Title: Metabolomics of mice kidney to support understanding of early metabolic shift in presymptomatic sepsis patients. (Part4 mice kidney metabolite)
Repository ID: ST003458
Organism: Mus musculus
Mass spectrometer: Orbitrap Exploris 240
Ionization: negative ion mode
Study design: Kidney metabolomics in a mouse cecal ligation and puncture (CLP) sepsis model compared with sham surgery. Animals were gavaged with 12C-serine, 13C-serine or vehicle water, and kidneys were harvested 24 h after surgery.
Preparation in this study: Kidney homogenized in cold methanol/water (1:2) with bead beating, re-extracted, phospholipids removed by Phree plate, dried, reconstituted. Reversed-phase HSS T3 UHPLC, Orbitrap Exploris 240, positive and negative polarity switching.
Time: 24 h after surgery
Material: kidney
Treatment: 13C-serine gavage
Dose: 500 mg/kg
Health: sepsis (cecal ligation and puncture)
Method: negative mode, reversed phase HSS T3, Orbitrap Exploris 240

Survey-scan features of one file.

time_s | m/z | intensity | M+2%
359 | 373.123 | 2.9e5 | -
359 | 401.240 | 1.5e5 | -
359 | 458.262 | 1.2e5 | -
359 | 350.145 | 1.0e5 | -
359 | 358.047 | 9.9e4 | -
359 | 663.265 | 9.5e4 | -
359 | 281.112 | 9.3e4 | -
360 | 186.077 | 4.0e5 | -
360 | 275.949 | 2.8e5 | -
360 | 231.992 | 2.7e5 | -
360 | 641.345 | 2.3e5 | -
360 | 285.978 | 1.8e5 | -
360 | 188.084 | 1.8e5 | -
360 | 189.077 | 1.6e5 | -
360 | 545.294 | 1.4e5 | -
360 | 301.054 | 1.1e5 | -
360 | 269.984 | 1.1e5 | -
360 | 277.946 | 1.0e5 | -
360 | 460.241 | 2.3e5 | -
360 | 238.076 | 2.1e5 | -
360 | 258.044 | 2.0e5 | -
360 | 267.081 | 1.8e5 | -
360 | 408.178 | 1.4e5 | -
360 | 494.226 | 1.3e5 | -
360 | 117.056 | 1.0e5 | -
360 | 429.155 | 9.2e4 | -
361 | 216.088 | 6.4e5 | -
361 | 530.247 | 4.6e5 | -
361 | 359.107 | 4.0e5 | -
361 | 843.422 | 3.0e5 | -
361 | 130.087 | 2.7e5 | -
361 | 218.094 | 2.5e5 | -
361 | 474.257 | 1.2e5 | -
361 | 338.149 | 1.2e5 | -
361 | 267.096 | 1.0e5 | -
361 | 344.031 | 9.5e4 | -
362 | 193.062 | 3.5e5 | -
362 | 414.186 | 3.2e5 | -
362 | 332.126 | 2.6e5 | -
362 | 151.040 | 2.3e5 | -
362 | 376.119 | 2.1e5 | -
362 | 651.782 | 2.1e5 | -
362 | 195.069 | 1.5e5 | -
362 | 336.170 | 1.2e5 | -
362 | 379.175 | 1.0e5 | -
362 | 628.829 | 1.0e5 | -
362 | 343.199 | 5.2e5 | -
362 | 762.883 | 3.0e5 | -
362 | 288.157 | 2.8e5 | -
362 | 457.192 | 2.4e5 | -
362 | 315.167 | 1.7e5 | -
362 | 843.495 | 1.6e5 | -
362 | 291.102 | 1.5e5 | -
362 | 485.224 | 1.4e5 | -
362 | 472.278 | 1.3e5 | -
362 | 361.155 | 1.0e5 | -
363 | 308.125 | 4.5e5 | -
363 | 227.140 | 3.6e5 | -
363 | 350.172 | 3.0e5 | -
363 | 642.754 | 2.6e5 | -
363 | 373.173 | 2.1e5 | -
363 | 330.167 | 2.0e5 | -
363 | 408.077 | 1.6e5 | -
363 | 500.309 | 1.5e5 | -
363 | 319.984 | 1.2e5 | -
363 | 274.986 | 1.1e5 | -
363 | 240.135 | 1.1e5 | -
363 | 308.138 | 9.8e4 | -
364 | 233.103 | 3.5e5 | -
364 | 318.167 | 2.6e5 | -
364 | 639.348 | 2.3e5 | -
364 | 407.144 | 2.2e5 | -
364 | 364.151 | 2.0e5 | -
364 | 853.527 | 1.8e5 | -
364 | 423.152 | 1.4e5 | -
364 | 544.224 | 1.3e5 | -
364 | 370.121 | 1.3e5 | -
364 | 347.088 | 1.2e5 | -
364 | 357.214 | 1.2e5 | -
364 | 448.137 | 1.2e5 | -
364 | 660.285 | 1.1e5 | -
364 | 199.109 | 1.1e5 | -
364 | 324.072 | 9.9e4 | -
364 | 581.256 | 5.4e5 | -
364 | 584.758 | 5.2e5 | -
364 | 231.087 | 3.6e5 | -
364 | 365.097 | 3.2e5 | -
364 | 348.112 | 2.7e5 | -
364 | 460.242 | 2.5e5 | -
364 | 545.261 | 2.0e5 | -
364 | 585.300 | 1.8e5 | -
364 | 503.239 | 1.7e5 | -
364 | 350.021 | 1.6e5 | -
364 | 348.160 | 1.4e5 | -
364 | 422.193 | 1.4e5 | -
364 | 521.182 | 1.1e5 | -
364 | 339.992 | 1.1e5 | -
364 | 567.188 | 1.0e5 | -
364 | 351.028 | 9.8e4 | -
365 | 329.031 | 4.1e5 | -
